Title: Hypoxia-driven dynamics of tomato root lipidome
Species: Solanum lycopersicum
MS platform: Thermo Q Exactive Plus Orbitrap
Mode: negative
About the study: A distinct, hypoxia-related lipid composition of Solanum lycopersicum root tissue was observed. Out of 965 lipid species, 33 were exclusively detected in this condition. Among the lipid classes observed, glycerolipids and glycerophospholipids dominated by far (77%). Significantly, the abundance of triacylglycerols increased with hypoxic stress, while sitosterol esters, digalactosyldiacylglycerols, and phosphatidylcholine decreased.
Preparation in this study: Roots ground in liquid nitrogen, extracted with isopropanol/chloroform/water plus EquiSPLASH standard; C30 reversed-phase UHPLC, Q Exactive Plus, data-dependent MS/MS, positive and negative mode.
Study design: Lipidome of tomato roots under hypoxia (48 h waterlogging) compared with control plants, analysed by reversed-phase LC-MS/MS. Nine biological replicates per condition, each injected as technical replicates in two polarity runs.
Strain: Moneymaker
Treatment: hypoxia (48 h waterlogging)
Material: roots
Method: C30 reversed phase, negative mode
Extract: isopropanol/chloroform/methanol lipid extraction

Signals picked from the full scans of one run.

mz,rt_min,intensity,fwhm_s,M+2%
214.8460,25.74,9.3e4,11,-
868.6801,25.74,6.3e4,7,-
158.8918,25.74,5.9e4,10,-
196.8539,25.74,5.5e4,15,-
113.0234,25.77,3.1e5,7,-
112.9803,25.77,2.3e5,28,-
214.8511,25.77,1.2e5,11,-
178.8582,25.77,6.4e4,11,-
112.9452,25.82,2.0e5,23,-
643.1790,25.82,9.1e4,8,-
655.6039,25.82,5.2e4,7,-
158.8921,25.85,6.3e4,11,-
551.1990,25.87,5.0e5,8,-
197.9626,25.87,4.6e5,8,-
899.6988,25.87,2.7e5,7,-
170.8324,25.87,1.9e5,11,-
165.8364,25.87,1.7e5,11,-
183.8971,25.87,1.6e5,11,-
241.8564,25.87,1.5e5,8,-
154.9727,25.87,1.3e5,10,-
195.0244,25.87,1.3e5,8,-
168.8353,25.87,1.3e5,15,-
280.8984,25.87,1.3e5,8,-
190.8587,25.87,1.0e5,11,-
173.8682,25.87,9.6e4,10,-
294.9504,25.87,9.6e4,18,-
251.8854,25.87,8.6e4,18,-
246.8524,25.87,8.1e4,8,-
175.8653,25.87,6.3e4,11,-
167.8334,25.87,6.3e4,8,-
146.9648,25.87,5.2e4,13,-
332.8268,25.87,5.0e4,23,-
180.9723,25.90,2.7e5,16,-
163.8394,25.90,1.6e5,10,-
172.8292,25.90,9.7e4,18,-
243.8535,25.90,8.9e4,8,-
250.8472,25.90,6.5e4,15,-
264.9346,25.90,6.4e4,8,-
320.0601,25.90,5.3e4,13,-
343.8529,25.90,5.1e4,26,-
856.6804,25.93,1.3e5,7,-
731.6353,25.96,3.1e5,8,-
113.0229,25.96,2.9e5,13,-
239.0596,25.98,1.6e5,8,-
313.0787,25.98,1.2e5,8,-
165.0400,25.98,8.9e4,11,-
223.0281,25.98,7.6e4,10,-
113.0594,25.98,5.7e4,288,-
639.5726,25.98,5.2e4,8,-
667.6040,26.04,2.3e5,8,12
271.0162,26.04,2.1e5,10,-
319.8728,26.04,9.5e4,21,-
112.9719,26.04,4.8e4,39,-
597.1890,26.06,2.1e5,11,-
407.1689,26.06,1.8e5,33,-
437.2059,26.06,1.7e5,29,-
258.9009,26.06,7.4e4,21,-
112.9804,26.09,2.4e5,31,-
114.9885,26.09,1.7e5,89,-
112.9977,26.09,8.9e4,6,-
333.8562,26.09,6.3e4,31,-
209.8493,26.12,2.2e5,15,-
112.9457,26.12,2.1e5,20,-
103.0387,26.12,2.1e5,680,-
206.8503,26.12,2.0e5,23,-
214.8511,26.12,1.5e5,16,-
214.8460,26.12,1.1e5,16,-
180.8587,26.12,1.1e5,15,-
211.8503,26.12,1.0e5,16,-
178.8582,26.12,8.9e4,13,-
177.8592,26.12,7.5e4,16,-
336.8559,26.12,5.6e4,26,-
213.8466,26.12,5.1e4,23,-
210.8484,26.15,2.3e5,16,-
136.8905,26.15,1.5e5,18,-
174.8601,26.15,9.2e4,13,-
212.8492,26.17,3.3e5,16,-
208.8483,26.17,1.6e5,16,-
100.9246,26.17,1.3e5,59,-
127.0388,26.17,9.8e4,23,-
196.8539,26.17,7.3e4,18,-
176.8583,26.17,6.0e4,13,-
179.8595,26.17,5.4e4,15,-
193.8543,26.17,5.1e4,18,-
882.6962,26.20,1.2e5,5,-
112.9976,26.20,7.7e4,21,-
194.8533,26.20,5.7e4,15,-
913.7144,26.28,3.8e5,8,22
239.0597,26.28,1.4e5,7,-
313.0788,26.28,1.1e5,7,-
165.0400,26.28,8.8e4,7,-
112.9806,26.34,2.2e5,28,-
887.6986,26.34,1.5e5,6,-
113.0231,26.39,2.9e5,37,-
112.9809,26.39,2.2e5,15,-
598.1914,26.39,8.3e4,11,-
384.9354,26.44,5.0e4,8,-
248.8494,26.47,1.5e5,10,-
397.8891,26.47,8.5e4,10,-
250.8471,26.47,7.3e4,10,-
